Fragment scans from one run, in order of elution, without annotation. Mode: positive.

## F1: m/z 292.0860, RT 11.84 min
81.070=0.047
95.088=0.041
100.080=0.044
121.066=0.042
161.064=0.047
197.070=0.051
219.124=0.063
221.124=0.056
222.121=0.090
225.115=0.047
235.132=0.110
236.127=0.074
237.151=0.046
248.107=0.047
248.154=0.068
249.069=0.122
249.144=0.078
249.164=0.080
259.132=0.042
263.075=0.057
263.088=0.053
264.079=0.064
264.089=0.241
265.089=0.091
276.081=0.139
277.093=1.000
278.083=0.054
278.094=0.104

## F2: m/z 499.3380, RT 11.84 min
94.070=0.579
164.930=0.684
167.139=0.474
168.081=0.553
177.022=0.474
245.120=0.526
277.144=0.474
342.765=1.000
376.154=0.526
377.815=0.816
394.876=0.526
412.282=0.658
413.318=0.474
423.321=0.658
436.345=0.526
459.217=1.000
481.220=0.895
489.898=0.474

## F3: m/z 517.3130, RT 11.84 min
123.077=0.858
171.107=0.822
240.240=0.822
245.119=0.822
276.127=0.858
281.071=0.643
284.981=0.643
293.214=0.894
294.106=0.858
299.105=0.643
335.069=0.643
355.299=0.894
359.196=0.714
387.142=0.643
389.201=0.714
396.231=0.643
400.942=0.643
417.959=0.643
429.188=0.714
474.315=0.714
496.651=1.000
500.449=0.786
509.801=0.643
515.513=0.858

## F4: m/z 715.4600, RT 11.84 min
117.089=0.472
182.131=0.340
303.200=0.415
329.187=0.396
343.170=0.340
400.191=1.000
459.260=0.340
477.254=0.528
492.289=0.340
504.780=0.358
527.433=0.358
548.375=0.377
550.323=0.566
557.053=0.415
575.495=0.906
592.713=0.340
598.577=0.396
603.363=0.340
616.406=0.340
632.985=0.340
683.124=0.661
706.502=0.641

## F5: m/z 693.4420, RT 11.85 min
206.779=0.339
233.190=0.508
239.023=0.339
259.132=0.492
262.928=0.661
275.123=0.458
315.268=0.322
361.241=0.339
461.422=0.560
507.337=0.305
528.284=1.000
549.450=0.407
552.498=0.305
573.342=0.475
591.127=0.356
592.331=0.458
635.167=0.373
670.757=0.763

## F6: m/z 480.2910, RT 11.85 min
80.950=0.368
121.107=0.473
131.092=0.920
134.087=0.487
205.030=0.355
206.043=0.329
226.171=0.434
239.181=0.263
273.271=0.710
283.172=0.250
317.145=0.250
318.169=0.316
318.709=0.263
319.166=1.000
320.167=0.276
327.183=0.276
375.089=0.250
387.113=0.447
388.233=0.263
397.175=0.276
399.193=0.237
399.206=0.357
399.843=0.276
408.330=0.394
423.269=0.342
439.273=0.657
459.306=0.434

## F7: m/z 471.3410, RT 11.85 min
80.942=0.312
115.068=0.297
149.093=0.281
225.101=0.312
244.169=0.312
265.122=0.297
274.254=0.297
329.120=0.437
374.066=0.281
382.191=0.297
391.281=0.515
427.049=0.312
431.243=1.000
431.293=0.781
456.265=0.422
462.361=0.281

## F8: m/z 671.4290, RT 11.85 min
133.087=0.353
141.172=0.529
146.104=0.309
207.063=0.265
209.072=0.265
221.141=0.573
247.065=0.265
267.910=0.632
297.200=0.897
372.303=0.294
427.030=0.367
433.821=0.926
446.229=0.265
460.247=0.294
511.337=0.309
554.875=0.603
590.733=0.500
618.402=0.353
620.901=0.279
629.463=0.353
644.148=1.000
649.441=0.279
656.862=0.309

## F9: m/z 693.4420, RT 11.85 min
117.092=0.659
118.092=0.468
177.096=0.511
177.135=0.383
189.113=0.383
240.209=0.383
249.000=0.447
266.888=0.532
296.957=0.447
301.085=0.404
303.134=0.404
350.057=0.425
355.200=0.659
369.451=0.489
371.049=0.383
415.323=0.659
433.040=0.511
433.106=0.447
436.786=0.383
450.737=0.617
450.811=1.000
497.785=0.596
514.125=0.617
552.511=0.787
572.341=0.574
579.364=0.425
628.428=0.404
680.876=0.425

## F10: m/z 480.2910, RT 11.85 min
156.057=1.000
159.073=0.263
183.088=0.182
187.072=0.263
205.030=0.263
220.215=0.192
267.207=0.182
319.181=0.273
320.177=0.252
367.138=0.535
368.140=0.192
369.184=0.202
369.749=0.182
371.222=0.182
391.138=0.202
395.144=0.212
399.088=0.202
400.264=0.212
406.117=0.232
422.977=0.182
423.261=0.222
439.316=0.374
440.140=0.212
440.209=0.303
444.330=0.242

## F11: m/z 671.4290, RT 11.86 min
59.053=0.467
82.032=0.417
177.120=0.750
384.314=0.417
390.154=0.300
397.231=0.333
470.235=0.317
480.244=0.350
490.333=0.300
504.302=0.317
532.085=0.333
545.451=0.617
553.120=0.717
568.230=1.000
580.251=0.333
637.242=0.333
644.290=0.333
644.308=0.300

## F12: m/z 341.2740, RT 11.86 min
69.068=0.072
86.106=0.096
95.090=0.072
113.131=0.100
125.025=0.104
126.968=0.084
140.078=0.072
145.981=0.076
156.984=0.080
164.123=0.084
169.102=0.072
172.123=0.100
178.060=0.127
188.090=0.159
225.123=0.072
229.965=0.155
241.032=0.072
255.069=0.084
281.134=0.100
282.217=0.072
283.060=0.112
284.232=0.171
301.076=1.000
302.066=0.072
323.223=0.076
324.291=0.088

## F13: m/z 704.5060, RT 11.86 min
251.053=0.038
383.168=0.044
562.334=0.041
563.506=1.000
564.511=0.418
565.367=0.041
664.460=0.061
671.435=0.067
671.473=0.044

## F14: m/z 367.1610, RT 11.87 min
97.104=0.260
111.110=0.273
127.055=0.260
171.024=0.247
179.078=0.688
193.114=0.247
194.109=0.468
195.092=0.260
199.116=0.247
201.073=0.260
207.101=1.000
211.092=0.260
225.073=0.325
225.119=0.428
226.128=0.364
227.878=0.351
265.096=0.286
307.149=0.627
307.160=0.312
311.023=0.312
321.172=0.364
324.990=0.416
325.262=0.428
326.968=0.468
327.287=0.325
331.231=0.260
350.200=0.525
350.219=0.428

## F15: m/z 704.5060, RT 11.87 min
563.504=1.000
564.510=0.376
671.455=0.057
699.406=0.030

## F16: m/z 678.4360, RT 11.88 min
115.081=0.692
117.088=0.513
133.083=0.462
139.077=0.513
178.048=0.538
203.031=0.513
265.999=0.487
280.894=0.769
294.191=0.667
296.165=0.538
309.301=1.000
391.224=0.667
473.181=0.615
478.442=0.462
493.807=0.513
580.358=0.462
617.443=0.462
620.079=0.462
651.060=0.564

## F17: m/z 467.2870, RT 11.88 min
89.061=0.302
137.137=1.000
173.093=0.365
187.119=0.302
203.063=0.286
228.268=0.445
239.156=0.286
245.104=0.302
259.222=0.318
264.878=0.286
273.158=0.365
276.044=0.413
313.223=0.302
322.194=0.302
323.820=0.286
368.980=0.302
385.176=0.333
409.259=0.349
423.176=0.286
427.219=0.683
427.257=0.318
427.362=0.318
428.243=0.302
429.311=0.333
435.214=0.445

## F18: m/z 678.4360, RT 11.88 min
133.094=0.519
139.078=0.404
173.124=0.692
178.052=0.404
234.130=0.442
246.127=0.481
259.170=0.365
273.087=0.519
295.265=0.346
311.145=0.731
311.273=0.654
319.232=0.385
341.247=0.846
349.230=0.462
367.205=1.000
369.195=0.404
393.748=0.596
478.069=0.346
488.267=0.404
596.953=0.885
622.250=0.789
637.884=0.346
665.504=0.365
670.420=0.750

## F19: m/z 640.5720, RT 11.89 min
255.233=0.120
283.264=1.000
284.271=0.140
311.299=0.100

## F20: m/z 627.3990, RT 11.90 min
59.054=0.533
87.048=0.711
106.957=0.444
117.090=0.489
177.113=0.400
241.968=0.422
265.150=0.467
286.965=0.511
302.989=0.400
307.212=0.422
385.172=0.444
407.113=0.400
413.204=0.400
414.715=1.000
435.937=0.467
511.328=0.422
513.135=0.444
517.963=0.444
520.630=0.533
528.058=0.467
537.203=0.444
542.128=0.422
557.222=0.622
559.141=0.444
560.099=0.667
561.317=0.444
582.123=0.533
583.308=0.422

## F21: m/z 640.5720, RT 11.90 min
255.227=0.035
255.236=0.113
283.263=1.000
284.263=0.096
284.276=0.054
311.287=0.032
311.297=0.105

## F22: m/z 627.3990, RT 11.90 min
131.076=0.650
175.132=0.525
175.139=0.750
182.087=0.600
219.178=1.000
231.168=0.500
279.098=0.450
315.341=0.575
327.028=0.700
368.226=0.575
399.194=0.600
413.128=0.575
425.831=0.600
428.928=0.450
440.121=0.825
483.099=0.450
559.144=0.500
559.282=0.675
560.131=0.525
569.880=0.750
599.378=0.475
610.983=0.500
615.743=0.825
625.640=0.600
625.732=0.825

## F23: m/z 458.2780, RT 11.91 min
80.948=0.404
119.093=0.426
147.112=0.596
161.137=0.426
166.129=0.447
171.002=0.426
275.177=0.426
285.189=0.426
293.946=0.489
305.153=0.489
311.126=0.447
314.765=0.553
345.058=0.638
347.272=0.489
358.079=0.532
376.290=0.660
401.156=0.447
408.958=0.426
414.278=0.426
417.082=1.000
417.207=0.787
417.224=0.532
417.240=0.511
417.285=0.426
423.223=0.787
437.784=0.489
438.288=0.532
442.407=0.447

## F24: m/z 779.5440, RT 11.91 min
184.078=0.017
349.081=0.027
395.238=0.016
544.279=0.029
598.401=0.025
614.477=0.016
620.250=0.027
699.949=0.016
733.207=0.018
743.203=0.018
779.549=1.000

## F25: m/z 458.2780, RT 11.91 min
82.944=0.429
103.985=0.429
113.960=0.367
133.086=0.388
159.120=0.490
159.139=0.449
171.002=0.367
188.137=0.408
189.017=0.408
198.898=0.592
253.199=0.592
260.899=0.694
271.180=1.000
273.169=0.367
283.268=0.367
312.874=0.367
315.154=0.429
322.201=0.429
373.221=0.388
410.240=0.367
417.181=0.449
417.224=0.408
417.279=0.367

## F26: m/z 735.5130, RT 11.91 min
89.061=0.009
282.175=0.009
336.086=0.026
367.200=0.014
372.162=0.011
393.245=0.009
401.124=0.010
410.185=0.017
503.651=0.009
509.201=0.013
510.147=0.010
513.190=0.011
555.258=0.012
581.330=0.010
583.151=0.010
615.387=0.010
634.411=0.010
638.434=0.012
647.921=0.009
650.459=0.024
652.936=0.012
690.454=0.010
692.485=0.010
735.522=1.000

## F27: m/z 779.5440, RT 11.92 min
309.230=0.028
367.190=0.028
373.233=0.014
378.978=0.016
413.285=0.014
483.105=0.024
497.279=0.016
554.134=0.014
616.906=0.015
655.044=0.014
735.389=0.015
740.305=0.016
779.550=1.000

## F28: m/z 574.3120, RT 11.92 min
107.967=0.379
109.079=0.515
135.123=0.879
151.147=0.273
237.132=0.318
250.119=0.303
257.200=0.394
263.109=1.000
292.216=0.288
302.208=0.576
317.097=0.394
334.314=0.303
365.826=0.273
372.028=0.288
377.786=0.303
409.219=0.333
440.097=0.303
447.306=0.379
458.295=0.424
467.381=0.273
492.952=0.273
524.300=0.424
533.327=0.531
556.410=0.273
563.439=0.273
568.703=0.273

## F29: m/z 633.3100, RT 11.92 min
251.129=0.217
338.187=0.217
365.229=0.206
375.197=1.000
404.184=0.217
428.157=0.196
439.292=0.250
457.072=0.206
511.022=0.217
529.109=0.196
539.024=0.772
570.262=0.250
570.318=0.391
611.713=0.206
612.386=0.196

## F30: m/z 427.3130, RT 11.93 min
81.073=0.317
91.054=0.198
95.009=0.228
117.961=0.248
133.068=0.198
144.935=0.208
149.138=0.327
171.004=0.198
171.114=0.198
173.139=0.287
175.052=0.198
200.206=0.356
203.070=0.307
233.159=0.238
266.863=0.664
267.053=0.238
295.717=1.000
319.977=0.198
335.769=0.337
349.146=0.248
355.175=0.277
367.200=0.248
369.209=0.426
386.261=0.248
387.189=0.614
387.284=0.406
423.261=0.218
427.313=0.707

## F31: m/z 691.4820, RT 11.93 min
105.064=0.183
117.087=0.202
133.083=0.183
151.078=0.173
186.121=0.212
300.806=0.346
376.841=0.173
414.346=0.288
417.724=0.183
435.274=0.173
468.117=0.221
490.067=1.000
535.199=0.260
549.493=0.202
551.478=0.202
551.518=0.913
574.272=0.173
610.936=0.192
629.384=0.212
645.992=0.173
649.432=0.212
649.925=0.368
658.405=0.260
673.337=0.192
689.426=0.173

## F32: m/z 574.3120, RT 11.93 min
123.083=0.229
158.089=0.172
175.092=0.248
208.109=0.210
237.135=0.191
275.082=0.181
283.071=0.200
302.180=0.172
307.067=0.191
308.218=0.172
370.088=0.172
410.749=0.410
421.294=0.200
431.270=0.467
432.314=0.296
441.210=0.172
473.229=0.315
514.438=0.696
516.270=0.229
516.291=0.181
538.364=0.191
543.357=0.172
557.327=0.172
574.319=1.000

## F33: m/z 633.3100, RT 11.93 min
125.939=0.345
142.939=0.425
142.958=0.448
177.111=0.230
188.100=0.356
206.936=0.241
265.118=0.230
351.211=0.310
361.309=0.414
362.222=0.356
397.171=0.218
413.262=1.000
439.308=0.230
493.297=0.207
498.287=0.264
513.373=0.207
514.382=0.230
515.759=0.207
527.307=0.253
571.836=0.264
589.366=0.287
612.089=0.207
615.393=0.230
619.389=0.230
622.030=0.207

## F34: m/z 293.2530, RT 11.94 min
67.050=0.284
69.069=0.430
69.074=0.634
83.088=0.366
88.028=0.478
93.077=0.463
95.084=0.745
95.091=0.700
97.102=0.306
107.090=0.490
109.098=0.552
111.089=1.000
121.105=0.612
122.103=0.276
123.117=0.459
125.106=0.552
133.107=0.246
135.119=0.689
170.102=0.254
177.162=0.306
194.104=0.261
196.109=0.342
209.111=0.299
264.074=0.351
264.092=0.239
278.090=0.769
278.104=0.488
279.167=0.239

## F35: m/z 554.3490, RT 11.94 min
87.027=0.640
89.056=0.662
133.087=1.000
506.193=0.680

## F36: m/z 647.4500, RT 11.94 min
186.122=0.823
272.210=0.823
331.230=0.706
367.186=0.823
383.172=0.706
442.321=0.706
450.724=0.794
502.429=0.853
607.205=0.706
611.319=1.000
615.175=0.912
619.318=0.735
625.691=0.912

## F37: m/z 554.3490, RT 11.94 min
83.092=0.535
89.060=0.428
133.088=0.933
133.098=1.000
153.172=0.415
177.110=0.816
295.091=0.442
327.201=0.615
357.213=0.589
383.183=0.629
472.270=0.508

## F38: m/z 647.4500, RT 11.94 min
117.093=0.404
117.100=0.526
176.108=0.562
207.072=0.491
233.172=0.404
235.128=0.614
267.182=0.878
340.120=0.439
386.159=0.562
442.341=0.456
485.133=0.526
517.937=0.491
586.247=0.597
586.777=0.597
603.323=0.474
629.280=1.000

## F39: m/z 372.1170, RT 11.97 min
107.086=0.053
107.091=0.043
121.065=0.099
140.116=0.040
149.098=0.268
158.105=0.038
167.049=0.032
174.961=0.032
177.004=0.034
181.053=0.038
189.093=0.032
191.154=0.032
201.052=0.032
243.124=0.046
260.022=0.512
261.026=0.101
267.001=0.061
285.170=0.066
290.834=0.038
291.158=0.034
300.152=0.044
316.085=1.000
317.089=0.143
323.285=0.055
331.181=0.037
331.209=0.034
354.322=0.067
355.226=0.041

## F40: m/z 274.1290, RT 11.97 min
77.040=0.127
105.069=0.095
107.091=0.111
115.050=0.095
160.078=0.127
181.098=0.095
190.069=0.111
215.175=0.296
231.149=0.095
232.162=0.180
234.127=0.122
244.113=0.095
256.201=0.100
256.259=0.111
258.133=0.180
259.125=0.205
259.137=1.000
260.140=0.095
261.070=0.137

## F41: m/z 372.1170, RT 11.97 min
105.075=0.058
121.062=0.033
121.102=0.030
121.113=0.038
133.114=0.056
147.034=0.053
147.127=0.034
149.095=0.154
149.105=0.031
150.110=0.061
189.072=0.040
260.022=0.327
261.020=0.041
289.171=0.048
316.086=1.000
317.077=0.125
317.094=0.167
354.324=0.116
355.319=0.048

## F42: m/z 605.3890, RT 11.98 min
117.095=0.814
453.014=1.000
460.257=0.767
544.275=0.976

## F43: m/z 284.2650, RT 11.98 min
52.048=0.244
85.108=0.359
96.095=0.256
102.086=0.474
116.007=0.269
116.101=0.338
116.110=0.716
128.111=0.333
130.118=0.565
130.126=0.255
143.093=1.000
156.002=0.269
158.156=0.564
202.205=0.282
226.070=0.231
226.162=0.372
229.210=0.333
239.017=0.256
242.253=0.308
243.246=0.244
256.124=0.449
268.120=0.500
271.142=0.282

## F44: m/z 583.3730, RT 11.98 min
117.087=0.568
151.038=0.649
155.177=0.676
167.124=0.541
175.135=0.632
175.141=0.639
203.147=0.730
208.899=0.568
328.217=1.000
331.186=0.487
352.804=0.514
366.231=0.649
366.790=0.514
384.325=0.622
397.224=0.622
433.966=0.487
457.295=0.784
462.170=0.487
468.436=0.676
496.676=0.730
510.051=0.541
555.326=0.541
555.342=0.649
561.336=0.514
563.397=0.487

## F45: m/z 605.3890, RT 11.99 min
59.035=0.514
334.181=0.279
376.225=1.000

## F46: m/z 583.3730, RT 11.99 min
81.075=0.596
111.079=0.481
115.081=0.693
117.091=0.462
191.091=0.385
233.173=1.000
245.080=0.423
255.171=0.519
288.921=0.385
311.184=0.366
323.236=0.846
333.289=0.462
352.071=0.385
367.190=0.346
368.180=0.519
371.226=0.346
373.019=0.500
383.052=0.442
383.168=0.346
419.072=0.366
441.893=0.635
447.328=0.385
460.170=0.538
485.258=0.538
492.360=0.750
492.408=0.346
502.887=0.346
543.166=0.385

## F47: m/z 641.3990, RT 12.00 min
91.051=0.963
345.138=0.703
371.708=0.778
424.202=1.000
442.741=0.889
502.210=0.778
542.147=0.667
562.348=0.926
595.357=0.667
600.433=1.000
600.988=0.852
605.380=0.703
605.403=0.741
609.555=1.000
612.411=0.667
623.373=0.703
623.459=0.703

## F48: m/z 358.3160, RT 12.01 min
81.070=0.201
95.086=0.114
97.102=0.128
116.125=0.142
159.120=0.082
163.039=0.091
186.907=0.087
187.010=0.105
204.173=0.082
214.025=0.091
216.949=0.096
229.111=0.137
231.098=0.091
235.132=0.091
247.152=0.096
249.158=0.119
263.171=0.087
301.182=0.160
303.200=0.114
317.045=0.082
317.158=0.128
317.216=0.082
340.246=0.100
341.180=0.119
341.299=0.151
342.249=0.128
358.313=1.000

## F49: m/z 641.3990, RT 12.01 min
96.989=0.153
185.167=0.203
243.124=0.203
278.250=0.169
283.268=0.153
284.261=0.153
323.134=0.169
377.294=0.237
379.303=0.153
380.957=0.220
399.087=0.161
401.180=0.559
413.427=0.203
414.252=0.169
415.248=0.237
426.275=0.153
440.745=1.000
456.147=0.220
483.421=0.237
484.935=0.203
500.330=0.500
513.300=0.169
518.983=0.169
519.898=0.263
596.919=0.153
605.415=0.161
612.395=0.271
622.893=0.373

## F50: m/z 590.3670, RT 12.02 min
117.097=0.659
130.042=0.432
195.002=0.500
233.166=0.454
337.201=0.454
338.115=0.909
349.097=0.545
371.960=0.568
388.242=0.454
396.198=0.841
430.035=0.454
437.199=1.000
437.221=0.613
441.258=0.841
444.303=0.727
446.334=0.682
447.102=0.432
454.106=0.454
463.714=0.545
474.173=0.477
483.110=0.432
505.347=0.886
517.327=0.750
548.424=0.477
550.319=0.477
550.979=0.432
567.503=0.477

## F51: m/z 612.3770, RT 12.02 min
97.101=0.274
101.070=1.000
111.118=0.247
133.080=0.301
135.035=0.247
231.118=0.466
263.070=0.301
283.273=0.589
291.186=0.315
367.193=0.384
375.234=0.520
391.286=0.260
404.352=0.260
449.064=0.260
457.292=0.288
480.420=0.260
481.338=0.411
482.125=0.493
487.113=0.630
523.555=0.466
541.339=0.301
541.416=0.260
549.364=0.616
551.421=0.356
554.315=0.342
555.343=0.260
583.358=0.274
583.388=0.534

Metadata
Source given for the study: cover crops
Preparation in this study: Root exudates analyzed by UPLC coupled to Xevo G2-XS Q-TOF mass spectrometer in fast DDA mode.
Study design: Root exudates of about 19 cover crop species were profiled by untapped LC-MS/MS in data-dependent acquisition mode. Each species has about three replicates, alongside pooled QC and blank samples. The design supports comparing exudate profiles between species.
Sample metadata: material: root exudate
Dataset: CoverCrop RootExudates LCMS/MS DDA
